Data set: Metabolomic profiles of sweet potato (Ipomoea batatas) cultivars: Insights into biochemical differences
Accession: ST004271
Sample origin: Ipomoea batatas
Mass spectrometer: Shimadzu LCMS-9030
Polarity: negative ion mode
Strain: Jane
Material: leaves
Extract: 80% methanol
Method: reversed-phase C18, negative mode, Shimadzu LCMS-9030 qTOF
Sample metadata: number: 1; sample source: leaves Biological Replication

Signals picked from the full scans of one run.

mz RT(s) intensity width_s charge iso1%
595.415 447 1.3e3 3 - -
556.435 447 2.5e3 2 - -
433.378 447 1.5e3 8 - -
481.573 447 1.4e3 2 - -
481.974 447 1.2e3 2 - -
482.383 448 2.9e3 3 - -
555.521 448 2.0e3 4 - -
446.448 448 1.6e3 14 - -
481.821 448 1.5e3 1 - -
481.666 448 1.3e3 2 - -
482.138 448 9.7e2 2 - -
556.406 448 1.7e3 3 - -
556.174 448 1.5e3 2 - -
555.610 448 1.3e3 3 - -
841.466 448 1.0e3 6 - -
977.330 449 1.6e3 7 1 63
481.540 449 9.8e2 2 - -
567.351 449 2.1e3 8 - -
475.209 449 1.9e3 9 1 44
556.145 449 1.4e3 2 - -
556.024 449 9.6e2 2 - -
600.170 449 9.6e2 7 - -
854.469 449 2.1e3 14 - -
899.387 449 1.4e3 6 1 68
445.806 449 1.2e3 4 - -
481.718 449 9.5e2 3 - -
555.538 450 1.8e3 1 - -
557.001 450 1.1e3 2 - -
967.591 450 1.0e3 7 - -
581.212 451 1.8e3 2 1 41
556.445 451 1.6e3 2 - -
556.173 451 1.4e3 1 - -
545.275 451 1.3e3 2 - -
555.779 451 1.1e3 4 - -
555.673 451 9.9e2 2 - -
407.334 451 2.3e3 1 - -
482.405 451 1.4e3 1 - -
624.277 451 1.4e3 13 - -
875.447 451 1.3e3 8 - -
509.280 451 1.0e3 5 - -
445.990 451 1.0e3 3 - -
447.373 451 1.3e3 1 - -
447.553 451 9.8e2 2 - -
445.813 451 2.3e3 2 - -
433.333 451 1.0e3 7 - -
482.063 452 1.7e3 4 - -
555.519 452 1.6e3 2 - -
353.249 452 2.2e3 5 1 30
928.506 452 1.4e3 4 - -
545.292 452 1.2e3 5 - -
890.488 452 9.9e2 9 - -
445.141 452 1.6e3 6 - -
855.477 452 1.2e3 4 1 54
555.985 452 1.1e3 2 - -
482.423 453 1.6e3 2 - -
481.945 453 1.5e3 1 - -
481.985 453 1.4e3 3 - -
556.427 453 2.3e3 1 - -
482.168 453 1.9e3 4 - -
446.166 453 1.3e3 1 - -
556.181 453 1.0e3 2 - -
445.182 453 1.6e3 3 - -
481.713 453 1.2e3 3 - -
481.911 453 2.0e3 3 - -
445.961 453 1.7e3 2 - -
555.156 453 3.8e3 2 - -
889.485 453 1.8e3 15 - -
445.714 453 1.6e3 1 - -
527.303 453 1.4e3 7 - -
482.386 454 3.2e3 3 2 34
446.345 454 2.5e3 2 - -
985.506 454 2.2e3 5 1 59
482.087 454 2.0e3 1 - -
482.034 454 1.6e3 2 - -
481.538 454 1.1e3 2 - -
446.036 454 9.9e2 3 - -
482.145 454 2.4e3 2 2 48
481.786 454 1.5e3 1 - -
482.010 454 1.1e3 3 - -
482.185 454 1.5e3 2 - -
481.812 454 1.5e3 3 - -
481.762 454 1.8e3 2 - -
556.397 454 1.1e3 2 - -
445.482 455 1.5e3 2 - -
556.145 455 1.1e3 2 - -
600.161 455 9.9e2 4 - -
445.868 455 1.5e3 3 - -
482.922 455 9.9e2 9 - -
482.675 455 1.6e3 6 - -
401.134 455 1.2e3 6 - -
460.256 455 1.1e3 12 - -
482.115 455 1.0e3 2 - -
555.165 455 2.7e3 2 - -
117.928 455 1.4e3 7 - -
482.070 455 1.2e3 2 - -
482.223 455 1.0e3 6 - -
481.689 455 9.9e2 2 - -
445.465 455 2.1e3 2 - -
482.003 455 1.9e3 2 - -
685.221 455 1.2e3 9 - -
445.595 455 1.1e3 1 - -
607.257 456 3.2e3 6 1 51
400.131 456 3.2e3 5 - -
445.562 456 2.0e3 2 2 69
481.506 456 1.9e3 2 - -
445.777 456 1.7e3 1 - -
482.856 456 1.3e3 6 - -
616.382 456 1.2e3 6 - -
377.164 456 1.1e3 6 - -
134.894 456 3.7e3 11 - -
555.141 456 1.8e3 2 - -
482.778 456 1.5e3 7 - -
445.527 456 1.2e3 2 - -
477.224 456 1.1e3 12 - -
481.896 456 1.1e3 2 - -
555.212 456 9.6e2 2 - -
408.162 456 2.4e3 9 - -
445.679 456 1.4e3 2 - -
482.827 456 1.2e3 6 - -
446.161 456 1.0e3 3 - -
393.172 456 1.0e3 10 - -
644.402 456 1.6e3 6 1 48
481.802 456 1.6e3 2 - -
481.711 456 1.4e3 1 - -
445.700 456 1.1e3 2 - -
495.151 456 1.1e3 9 - -
466.167 457 2.3e3 8 - -
481.178 457 2.1e3 2 - -
617.382 457 1.1e3 4 - -
482.088 457 1.1e3 5 2 90
700.402 457 9.5e2 8 - -
327.183 457 1.6e3 10 - -
482.495 457 1.5e3 2 - -
564.181 457 1.2e3 6 - -
112.985 457 1.2e3 9 - -
481.945 457 1.2e3 2 - -
445.798 457 1.1e3 3 - -
428.167 457 1.1e3 7 - -
481.666 457 1.8e3 2 - -
482.802 457 1.7e3 7 - -
483.809 457 1.2e3 4 - -
457.373 457 1.1e3 17 - -
475.249 457 9.7e2 9 - -
399.135 457 2.4e3 6 - -
429.160 457 1.8e3 9 - -
136.892 457 1.5e3 9 - -
445.709 457 1.8e3 4 - -
661.400 457 1.6e3 7 1 52
717.378 457 1.5e3 6 - -
481.152 457 1.3e3 1 - -
619.248 457 1.1e3 7 - -
719.234 457 9.8e2 6 - -
617.234 458 2.6e3 10 - -
482.409 458 2.5e3 3 - -
592.234 458 2.2e3 5 - -
353.143 458 1.5e3 6 - -
481.474 458 1.2e3 1 - -
827.295 458 9.4e2 5 - -
584.200 458 1.3e3 12 - -
445.554 458 1.0e3 2 - -
482.487 458 9.5e2 2 - -
550.249 458 3.1e3 11 - -
481.496 458 2.7e3 2 - -
132.923 458 1.7e3 12 - -
483.756 458 1.4e3 2 - -
987.520 458 1.1e3 6 - -
193.051 458 1.2e3 13 - -
583.196 459 3.1e3 12 - -
482.831 459 1.0e3 3 - -
965.538 459 1.2e3 6 - -
555.196 459 1.0e3 2 - -
481.213 459 1.5e3 2 - -
445.338 459 1.3e3 4 - -
482.138 459 1.2e3 4 - -
482.194 459 1.2e3 2 - -
713.514 459 1.1e3 16 - -
650.294 459 1.2e3 7 - -
473.307 459 1.2e3 5 - -
483.544 459 1.1e3 5 - -
486.283 459 1.0e3 9 - -
481.940 460 9.5e2 3 - -
481.686 460 9.4e2 2 - -
327.184 460 1.5e3 4 - -
484.415 460 1.2e3 3 - -
556.169 460 1.0e3 2 - -
483.573 460 1.0e3 5 - -
482.388 460 3.6e3 3 - -
601.217 460 9.5e2 12 - -
484.390 461 1.0e3 2 - -
649.289 461 3.7e3 6 - -
555.417 461 2.1e3 3 - -
539.217 461 1.2e3 10 - -
483.394 461 1.7e3 1 - -
549.403 461 1.2e3 6 - -
481.959 461 9.6e2 2 - -
581.446 462 3.3e3 2 - -
481.768 462 1.8e3 1 - -
665.292 462 1.3e3 5 - -
708.471 462 1.2e3 8 - -
660.265 462 1.0e3 17 - -
